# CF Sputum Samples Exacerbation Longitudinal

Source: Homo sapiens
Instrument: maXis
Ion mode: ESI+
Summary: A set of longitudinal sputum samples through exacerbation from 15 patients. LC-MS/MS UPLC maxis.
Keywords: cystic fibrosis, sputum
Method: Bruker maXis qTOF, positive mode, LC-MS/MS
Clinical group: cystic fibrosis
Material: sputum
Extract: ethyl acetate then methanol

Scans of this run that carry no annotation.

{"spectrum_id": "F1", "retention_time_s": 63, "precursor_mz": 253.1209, "MZ": [120.081,236.947,234.945,183.914,201.928,230.929,198.923,134.942,200.931,158.928,176.928,235.932,165.901,105.021,148.917,161.955,164.980,201.906,137.049,154.954,168.932,172.964,174.047,174.988,195.855,121.991,144.086,195.915], "height": [999,318,243,217,147,138,136,127,119,95,95,95,91,89,88,84,81,80,79,79,79,79,79,79,79,77,77,77]}

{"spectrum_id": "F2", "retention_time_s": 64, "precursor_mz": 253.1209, "MZ": [120.081,234.942,121.084,236.947,200.927,103.055,149.060,110.086,146.919,197.899,216.943,204.917,132.906,116.034,176.896,225.982,241.971,203.896,231.941,198.929,132.081,124.990,199.091,172.117,228.929,117.069,218.940,220.954], "height": [999,215,158,148,135,120,113,104,100,99,98,87,83,80,79,79,79,77,76,73,72,70,70,69,69,68,68,68]}

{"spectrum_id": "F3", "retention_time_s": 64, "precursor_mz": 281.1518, "MZ": [136.076,119.049,91.054,172.078,269.922,120.079,200.072,110.070,191.090,182.061,206.959,186.941,130.087,157.064,226.958,181.918,224.080,146.060,175.101,244.921,176.084,135.034,129.070,131.042,178.922,184.918,140.927,142.014], "height": [999,330,297,288,260,220,215,213,187,182,175,173,166,164,164,159,159,157,157,154,152,150,147,147,147,147,143,143]}

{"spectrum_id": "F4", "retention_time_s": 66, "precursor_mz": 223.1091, "MZ": [120.082,170.964,134.944,116.933,103.057,126.953,199.928,131.050,177.970,157.936,122.952,173.928,188.981,149.067,115.054,153.952,118.924,126.969,130.074,165.974,152.955,176.970,146.968,138.060,129.102,134.965,151.123,116.893], "height": [999,282,249,247,236,181,179,165,161,152,150,148,139,135,132,132,130,130,128,126,123,123,121,119,117,115,115,112]}

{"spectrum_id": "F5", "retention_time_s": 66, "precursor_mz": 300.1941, "MZ": [187.106,269.909,280.904,194.909,201.126,214.960,224.033,207.785,275.097,243.922,111.074,158.081,184.075,179.129,189.970,97.102,131.088,136.014,156.080,213.917,158.118,178.167,102.054,226.156,247.125,101.950,127.090,154.956], "height": [999,939,619,579,566,546,546,519,506,486,480,473,473,466,453,446,446,440,440,433,426,426,420,420,420,413,406,406]}

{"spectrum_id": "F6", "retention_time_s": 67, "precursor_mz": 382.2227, "MZ": [129.103,313.214,128.070,374.246,203.050,186.123,331.216,233.092,182.082,276.889,355.250,274.895,302.069,322.146,209.138,285.058,231.145,308.692,360.374,251.105,311.907,313.108,317.224,268.903,341.236,344.684,263.104,268.143], "height": [999,528,516,455,418,410,382,337,333,321,321,317,309,305,292,284,280,272,272,268,268,268,268,264,264,264,260,260]}

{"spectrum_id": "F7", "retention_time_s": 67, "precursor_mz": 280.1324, "MZ": [200.069,120.079,172.073,134.946,201.075,130.065,103.058,236.944,182.059,147.092,260.922,137.081,209.954,100.954,128.003,184.070,248.933,211.062,112.093,277.114,150.917,135.080,157.019,215.074,119.052,219.085,232.937,109.063], "height": [999,928,825,780,767,748,702,580,548,541,528,522,496,483,483,483,464,451,445,445,432,425,412,412,400,400,400,393]}

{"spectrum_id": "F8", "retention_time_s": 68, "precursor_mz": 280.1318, "MZ": [120.082,91.054,182.061,200.075,136.078,236.948,134.943,131.051,222.994,167.920,129.077,172.077,120.924,269.919,161.041,222.899,230.930,139.091,231.932,233.902,113.072,162.014,185.912,153.969,165.897,175.089,239.935,108.053], "height": [999,497,448,443,430,430,411,366,357,344,339,339,325,325,316,316,316,312,307,307,303,303,298,294,294,294,294,289]}

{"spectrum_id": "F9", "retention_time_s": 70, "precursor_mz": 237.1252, "MZ": [110.071,120.083,156.932,218.938,200.930,152.955,200.947,211.048,104.063,126.938,230.063,121.065,154.068,201.933,208.937,111.093,136.082,104.958,173.926,193.151,204.915,188.978,192.069,119.037,121.085,132.910,138.963,178.922], "height": [999,847,823,767,743,735,703,655,551,543,543,527,527,527,527,519,496,480,480,480,480,471,471,440,431,431,431,431]}

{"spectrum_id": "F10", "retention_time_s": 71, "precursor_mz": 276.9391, "MZ": [152.955,134.944,170.964,230.932,180.950,110.073,137.065,241.928,225.020,216.964,162.934,178.996,214.060,114.076,176.024,211.931,116.934,151.030,120.078,218.897,236.106,197.907,129.072,200.078,248.941,110.986,130.089,153.962], "height": [999,789,789,789,756,697,630,579,571,554,546,546,529,520,520,520,504,504,495,495,495,487,479,479,479,470,470,470]}

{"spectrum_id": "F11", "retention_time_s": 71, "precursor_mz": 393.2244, "MZ": [149.025,231.142,357.211,309.184,276.184,118.090,278.989,293.827,289.917,232.891,158.113,235.101,237.052,264.011,291.910,309.023,201.965,245.049,298.902,152.951,208.121,221.084,257.979,288.861,234.897,311.115,152.106,238.031], "height": [999,816,785,762,587,572,564,541,526,519,503,503,503,503,503,496,480,480,473,465,465,465,465,465,458,450,442,442]}

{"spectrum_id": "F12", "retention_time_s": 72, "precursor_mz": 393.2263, "MZ": [230.139,149.024,246.159,309.183,112.055,119.085,274.871,263.170,285.330,355.088,331.908,152.060,113.079,307.363,137.070,230.940,258.120,196.136,331.094,194.120,279.035,306.153,332.069,155.045,234.964,242.879,275.149,328.918], "height": [999,759,513,476,370,365,365,347,342,324,319,314,310,305,301,301,301,296,296,291,291,291,287,282,282,282,282,282]}

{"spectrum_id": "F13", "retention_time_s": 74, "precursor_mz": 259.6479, "MZ": [236.953,129.102,106.964,200.930,112.088,173.928,234.159,124.978,247.920,97.965,206.974,195.073,147.115,240.136,181.028,133.978,141.064,155.951,192.944,197.074,115.967,142.983,216.929,234.941,168.034,202.129,143.994,212.914], "height": [999,434,413,392,346,282,265,254,254,247,244,240,236,236,233,226,226,226,226,226,222,222,222,219,215,212,208,208]}

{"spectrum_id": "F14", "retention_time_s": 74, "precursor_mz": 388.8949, "MZ": [203.140,149.023,272.170,141.064,354.890,249.908,255.027,175.122,290.080,339.182,252.113,148.061,166.064,336.994,159.081,215.143,120.069,196.147,279.162,228.216,274.236,215.959,279.890,112.051,388.889,256.173,302.899,308.915], "height": [999,689,452,443,362,344,336,331,331,327,319,314,310,310,306,306,297,297,297,284,284,280,280,276,276,271,271,271]}

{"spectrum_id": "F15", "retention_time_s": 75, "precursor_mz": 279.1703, "MZ": [136.075,129.105,120.081,116.070,147.117,176.091,130.085,200.071,110.072,195.915,241.956,212.921,195.931,168.922,183.918,158.103,200.954,214.899,245.894,166.087,191.914,199.114,161.058,182.940,154.961,213.007,238.959,239.122], "height": [999,758,697,572,539,539,497,488,474,474,414,376,362,358,358,344,330,325,311,307,307,302,297,297,293,293,293,293]}

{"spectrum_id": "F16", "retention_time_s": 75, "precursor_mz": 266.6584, "MZ": [129.103,166.090,107.049,246.935,130.086,120.082,152.956,234.149,215.989,219.044,223.057,256.967,158.038,139.109,198.959,159.073,162.021,173.076,185.905,110.098,148.119,155.117,190.044,156.125,222.944,244.933,191.118,220.966], "height": [999,873,706,603,526,518,437,360,351,351,347,347,342,329,329,324,324,324,320,315,310,306,301,297,297,297,292,288]}

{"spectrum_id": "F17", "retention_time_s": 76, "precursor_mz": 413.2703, "MZ": [370.888,316.849,319.903,264.331,334.864,258.116,310.168,330.182,359.879,342.235,349.858,342.357,207.025,229.161,295.898,299.050,369.051,215.137,234.047,159.096,276.114,342.990,313.817,346.957,323.880,374.869,136.078,236.131], "height": [999,407,379,356,351,342,338,333,333,328,319,314,310,301,301,301,301,296,296,291,291,291,287,287,282,282,278,278]}

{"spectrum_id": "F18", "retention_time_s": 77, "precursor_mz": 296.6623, "MZ": [185.916,278.155,278.916,129.102,271.924,269.918,230.126,157.058,166.096,172.961,121.987,238.934,275.107,184.899,152.056,217.137,113.075,158.108,237.932,202.033,168.063,223.893,130.091,160.056,213.088,211.112,230.926,136.061], "height": [999,999,916,796,749,740,721,712,694,694,675,657,657,647,638,629,620,611,611,601,574,574,555,555,555,546,546,537]}

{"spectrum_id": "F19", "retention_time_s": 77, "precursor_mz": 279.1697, "MZ": [136.075,152.953,116.069,200.070,134.943,129.105,120.080,197.130,221.928,198.961,260.942,166.083,191.964,234.108,239.156,180.945,242.941,98.978,223.922,175.090,185.908,238.095,246.081,110.071,154.019,158.933,129.068,130.085], "height": [999,449,375,279,252,249,229,190,187,183,180,175,175,175,175,170,170,168,168,165,165,165,165,163,163,163,160,160]}

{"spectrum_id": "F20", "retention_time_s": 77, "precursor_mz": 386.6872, "MZ": [129.136,298.124,319.344,327.886,169.096,273.160,370.882,88.049,215.149,159.076,256.205,284.858,261.752,313.126,328.016,351.382,224.042,287.992,322.010,290.898,269.919,300.142,223.161,294.131,352.885,302.134,292.121,347.943], "height": [999,677,644,644,637,637,628,604,596,588,588,588,580,580,580,580,572,572,572,564,556,556,548,540,540,532,524,524]}

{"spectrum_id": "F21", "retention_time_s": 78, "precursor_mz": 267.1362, "MZ": [120.082,130.087,200.929,121.086,134.944,225.946,240.954,212.921,174.961,140.003,111.093,137.058,230.066,136.063,246.940,129.101,146.127,191.025,195.930,113.071,116.934,239.926,215.098,231.932,93.067,126.969,147.111,189.101], "height": [999,308,275,246,239,225,206,199,178,173,168,163,163,161,159,156,156,154,154,151,151,151,147,147,144,144,144,142]}

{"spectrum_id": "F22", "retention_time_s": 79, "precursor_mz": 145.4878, "MZ": [133.979,124.974,124.017,88.953,142.986,115.968,134.945,119.068,106.964,102.955,100.994,106.007,123.022,134.979,110.979,117.057,116.947,84.969,116.933,128.046,118.062,122.020,115.154], "height": [999,729,678,494,432,411,380,245,239,232,211,207,197,190,180,169,166,159,159,156,145,145,66]}

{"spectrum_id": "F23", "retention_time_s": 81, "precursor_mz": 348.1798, "MZ": [129.101,261.059,126.058,132.101,108.047,184.072,299.902,174.977,204.072,100.076,241.931,244.112,298.888,221.923,338.904,158.063,311.898,110.069,272.183,320.893,325.211,144.067,285.152,173.131,228.063,238.117,309.911,133.011], "height": [999,930,913,887,680,663,620,603,594,586,586,577,577,568,560,551,551,534,534,534,517,508,508,500,500,500,500,482]}

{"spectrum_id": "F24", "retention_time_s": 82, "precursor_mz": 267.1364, "MZ": [120.081,221.927,103.057,121.084,166.093,198.978,131.054,218.940,167.094,128.065,136.079,173.131,231.938,130.064,145.928,153.136,200.951,119.059,230.930,134.942,160.019,170.063,188.077,152.957,177.023,179.095,91.053,92.060], "height": [999,248,172,145,135,117,111,111,105,104,99,99,99,94,94,94,94,93,93,91,91,90,88,87,87,87,85,85]}

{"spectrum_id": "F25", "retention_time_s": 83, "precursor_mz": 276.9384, "MZ": [134.943,116.069,116.933,230.930,152.955,186.068,136.076,269.919,238.914,92.053,207.060,186.916,212.917,213.940,160.024,188.973,222.163,132.079,171.963,100.042,162.940,155.088,165.931,236.896,168.929,185.932,262.935,216.902], "height": [999,565,518,444,439,433,423,396,386,380,375,365,360,360,349,338,333,322,317,312,312,307,307,307,296,296,296,291]}

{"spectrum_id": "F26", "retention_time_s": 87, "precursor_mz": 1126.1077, "MZ": [205.099,203.053,188.074,922.014,189.069,944.000,118.066,189.088,204.060,878.277,206.107,945.002,812.281,953.464,107.966,979.343,249.081,205.182,622.873,202.922,922.138,1080.985,750.219,971.449,207.108,924.043,973.596,923.013], "height": [999,677,422,284,230,230,172,172,158,143,136,126,124,121,119,114,109,107,104,102,99,99,87,80,78,73,73,70]}

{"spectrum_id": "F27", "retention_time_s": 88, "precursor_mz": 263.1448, "MZ": [236.951,198.922,145.952,146.062,134.944,239.935,182.937,204.960,97.990,98.976,139.088,224.930,118.073,193.910,138.983,191.945,212.919,142.066,161.073,210.880,245.937,98.018,120.080,111.072,199.034,202.927,219.936,157.029], "height": [999,577,485,485,480,434,422,422,382,354,354,348,342,337,331,325,325,320,320,320,320,314,314,308,308,308,308,297]}

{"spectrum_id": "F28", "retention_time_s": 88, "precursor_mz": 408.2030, "MZ": [188.073,370.892,166.084,132.106,255.024,323.877,267.049,322.235,297.911,265.127,292.904,142.090,253.091,318.878,358.374,120.021,224.161,348.081,299.904,347.869,115.050,212.096,231.172,228.102,307.080,331.398,378.140,129.111], "height": [999,744,588,577,416,411,400,400,394,389,383,377,377,377,377,366,366,366,361,361,355,355,350,344,344,344,344,339]}

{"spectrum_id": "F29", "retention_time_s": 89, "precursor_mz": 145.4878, "MZ": [106.965,133.980,124.016,143.987,91.055,118.066,115.969,116.930,116.973,142.984,105.955,106.005,103.961,88.946,124.975,125.072,122.020,136.940,104.010,117.054,127.052,106.904,134.939,134.980,132.970,143.078,97.959,124.957], "height": [999,905,694,674,541,502,482,463,354,344,340,335,320,315,310,305,280,280,271,271,271,251,241,241,236,236,217,192]}

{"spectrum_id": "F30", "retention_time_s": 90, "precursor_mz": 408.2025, "MZ": [166.089,341.237,132.102,329.886,229.126,311.740,224.086,146.062,255.100,296.875,267.192,319.373,328.391,144.066,300.852,360.370,187.110,230.045,302.996,314.243,346.867,129.063,188.072,274.905,327.893,385.916,306.338,180.122], "height": [999,484,402,357,353,344,339,335,325,321,316,307,307,298,298,298,294,294,294,294,294,285,285,285,285,285,280,276]}

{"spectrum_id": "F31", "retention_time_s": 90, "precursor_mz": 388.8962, "MZ": [149.024,294.914,312.909,171.110,197.936,370.881,241.028,315.364,354.886,387.271,352.866,208.963,234.924,368.882,284.897,215.949,276.012,255.924,175.106,291.900,331.402,362.099,176.111,260.906,286.148,343.123,203.112,365.846], "height": [999,464,460,440,397,354,350,350,350,319,307,303,303,295,283,275,271,268,263,260,260,260,256,256,252,248,244,244]}

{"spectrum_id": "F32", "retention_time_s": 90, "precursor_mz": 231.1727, "MZ": [194.910,212.926,152.952,170.045,202.948,154.951,142.057,152.902,156.113,112.074,128.943,154.934,129.901,143.982,182.943,158.932,176.894,162.896,124.108,133.977,204.966,139.084,176.984,178.978,154.907,125.951,140.921,180.095], "height": [999,689,512,468,436,430,424,417,411,405,405,405,392,386,379,373,373,367,360,360,360,354,348,341,335,329,329,329]}

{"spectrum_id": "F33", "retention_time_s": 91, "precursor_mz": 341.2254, "MZ": [120.077,269.924,252.921,110.071,280.161,218.123,101.076,282.909,332.720,246.040,260.914,300.100,121.039,234.900,276.170,299.896,111.044,130.087,228.969,317.898,322.878,214.144,309.969,212.955,244.903,323.386,300.901,320.701], "height": [999,769,690,657,598,506,493,467,467,460,460,447,440,440,440,440,434,434,434,434,434,427,427,421,421,421,414,408]}

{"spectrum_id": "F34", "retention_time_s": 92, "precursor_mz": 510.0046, "MZ": [388.895,507.234,224.080,395.388,433.313,317.111,508.246,342.850,390.217,344.078,397.472,456.428,239.107,459.259,170.099,423.087,354.718,370.887,204.086,329.897,434.868,294.148,98.030,469.238,444.340,318.854,488.262,487.823], "height": [999,714,705,705,705,669,669,651,651,633,633,633,598,589,571,571,562,562,553,553,553,535,526,526,518,508,508,500]}

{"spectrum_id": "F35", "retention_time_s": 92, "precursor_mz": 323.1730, "MZ": [120.081,113.072,129.105,269.919,260.923,270.871,131.054,214.911,291.903,230.936,236.896,141.066,216.882,108.996,134.942,180.103,243.866,265.909,166.083,232.888,270.911,124.077,243.121,286.923,130.085,189.030,234.937,267.920], "height": [999,920,678,620,605,431,426,394,384,368,368,363,363,358,347,347,347,347,342,342,342,337,337,337,331,331,331,331]}

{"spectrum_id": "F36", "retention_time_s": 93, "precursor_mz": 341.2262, "MZ": [299.905,110.073,280.937,186.137,252.913,226.905,253.133,270.925,185.143,236.911,254.170,292.914,243.932,154.075,283.022,217.923,294.100,260.103,272.137,307.889,247.112,323.182,226.147,276.170,263.180,320.892,193.082,241.142], "height": [999,677,663,511,493,488,488,433,387,382,382,368,364,350,350,336,322,318,318,318,313,313,309,304,299,299,295,295]}

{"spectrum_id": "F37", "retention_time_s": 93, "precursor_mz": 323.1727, "MZ": [166.088,113.073,299.911,198.959,248.946,307.142,243.939,260.143,274.918,285.280,289.120,302.903,162.942,214.952,270.924,290.900,130.083,225.094,242.035,311.909,121.082,180.948,264.001,269.089,261.147,277.011,222.103,245.891], "height": [999,651,460,440,372,372,344,340,336,336,336,316,304,300,292,292,288,284,284,284,280,276,276,276,272,272,268,268]}

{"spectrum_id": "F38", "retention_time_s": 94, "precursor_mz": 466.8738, "MZ": [370.885,388.897,352.880,371.887,334.857,389.922,406.117,339.901,366.135,390.893,408.141,371.087,327.847,330.909,357.952,399.351,366.802,329.875,356.666,385.154,225.097,278.046,446.882,253.120,398.000,301.916,387.870,350.871], "height": [999,650,580,443,409,409,394,364,364,364,364,350,340,340,340,335,330,325,320,320,310,310,310,305,305,300,300,295]}

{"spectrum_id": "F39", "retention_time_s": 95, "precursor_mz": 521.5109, "MZ": [385.385,395.099,390.225,424.993,259.105,389.910,251.089,396.826,150.136,365.698,380.881,392.741,394.803,424.489,442.994,514.273,493.323,440.338,480.509,431.273,470.217,507.494,360.098,458.057,450.490,462.485,387.203,469.315], "height": [999,907,852,788,706,697,687,687,660,660,660,660,660,660,660,632,623,605,605,596,596,596,578,568,559,559,550,550]}

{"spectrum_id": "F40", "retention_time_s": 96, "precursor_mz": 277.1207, "MZ": [134.942,116.931,165.902,194.917,234.955,157.029,135.947,200.929,130.114,191.055,170.084,184.916,255.959,195.944,225.907,206.033,210.944,176.941,110.073,153.951,182.014,230.932,164.922,100.994,189.964,220.933,268.883,269.984], "height": [999,482,428,428,409,374,369,369,364,354,350,340,340,330,325,320,305,300,295,295,295,295,290,285,285,285,285,285]}

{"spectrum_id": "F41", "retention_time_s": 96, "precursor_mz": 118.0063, "MZ": [97.990,91.051], "height": [999,754]}

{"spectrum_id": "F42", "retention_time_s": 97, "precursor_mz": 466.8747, "MZ": [370.882,388.906,299.904,314.783,353.881,316.888,334.866,350.804,352.872,348.318,300.362,381.344,319.999,322.385,189.093,182.978,290.919,321.889,350.872,203.144,274.101,323.845,241.049,240.091,269.089,302.896,351.095,155.117], "height": [999,978,842,678,592,578,557,542,507,500,478,478,471,464,457,442,442,442,442,435,435,435,414,407,400,392,392,385]}

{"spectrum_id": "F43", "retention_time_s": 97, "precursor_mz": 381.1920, "MZ": [173.131,258.884,294.908,262.100,209.082,239.156,320.889,276.981,310.862,313.905,241.049,344.902,132.101,270.951,322.071,264.926,278.075,299.908,136.082,272.153,273.884,202.056,253.083,101.076,213.097,144.025,203.059,242.910], "height": [999,911,902,719,675,614,605,596,596,596,587,587,579,579,579,570,570,570,561,561,561,552,552,543,543,535,535,535]}

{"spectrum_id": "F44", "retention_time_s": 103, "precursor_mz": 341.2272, "MZ": [110.072,276.170,263.182,262.925,319.724,185.127,299.910,332.706,236.182,297.195,280.172,244.916,252.872,235.125,264.098,298.911,223.119,262.180,166.950,287.338,320.829,232.090,255.174,294.924,235.883,246.902,303.118,114.098], "height": [999,602,360,321,319,272,227,195,188,188,186,184,149,147,145,145,143,141,139,139,139,137,137,137,135,135,135,133]}

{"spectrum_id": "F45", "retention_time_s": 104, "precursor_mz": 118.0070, "MZ": [102.455], "height": [999]}

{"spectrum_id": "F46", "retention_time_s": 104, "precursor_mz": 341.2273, "MZ": [110.070,332.715,333.208,280.170,227.140,263.181,323.870,276.173,212.145,297.192,185.133,310.876,278.160,314.930,245.870,262.148,269.909,243.152,262.183,263.878,205.134,332.240,312.887,314.222,197.127,263.742,282.905,313.221], "height": [999,529,505,473,408,381,364,340,337,275,269,260,236,230,228,228,228,225,225,225,219,219,216,216,213,210,210,210]}

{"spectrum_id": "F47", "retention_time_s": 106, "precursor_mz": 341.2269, "MZ": [110.072,276.171,319.726,284.687,263.183,274.217,280.170,332.712,231.178,235.144,306.873,284.198,290.894,227.138,228.207,210.205,239.948,267.165,214.143,263.817,312.934,276.124,333.714,229.143,253.167,278.905,320.222,205.876], "height": [999,376,352,296,214,200,160,147,142,129,127,124,117,114,107,105,105,101,97,97,96,95,92,89,89,89,89,87]}

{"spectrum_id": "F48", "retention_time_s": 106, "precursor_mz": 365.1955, "MZ": [298.884,128.107,287.888,296.889,293.923,343.366,129.103,359.241,128.052,129.065,296.947,110.071,231.018,323.880,345.231,185.073,260.920,315.857,265.896,309.100,314.939,227.087,310.133,320.376,166.947,330.403,250.900,152.088], "height": [999,913,890,609,578,578,570,570,546,546,546,539,539,539,539,531,531,531,523,523,523,507,507,507,500,492,476,468]}

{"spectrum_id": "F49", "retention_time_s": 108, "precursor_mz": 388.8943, "MZ": [294.900,354.899,149.023,312.914,102.058,196.153,272.893,314.391,263.939,330.891,330.399,331.891,284.135,274.852,263.884,336.899,278.079,231.091,139.049,290.908,327.886,335.104,347.887,171.095,183.959,197.065,120.077,372.888], "height": [999,921,788,671,640,632,601,585,578,578,562,562,546,539,531,531,523,515,507,507,507,507,507,500,500,500,492,492]}

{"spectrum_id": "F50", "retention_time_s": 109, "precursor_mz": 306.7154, "MZ": [253.171,215.143,227.888,245.893,293.940,260.916,264.904,129.101,106.964,120.083,213.935,268.759,115.980,231.893,217.049,251.916,203.910,167.123,259.923,215.057,249.928,170.957,114.057,179.060,115.090,197.012,203.956,243.102], "height": [999,468,379,363,359,336,336,332,281,277,277,277,273,265,261,261,258,254,254,250,246,242,238,238,234,234,234,234]}

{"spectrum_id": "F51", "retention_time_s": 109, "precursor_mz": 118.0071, "MZ": [97.996], "height": [999]}
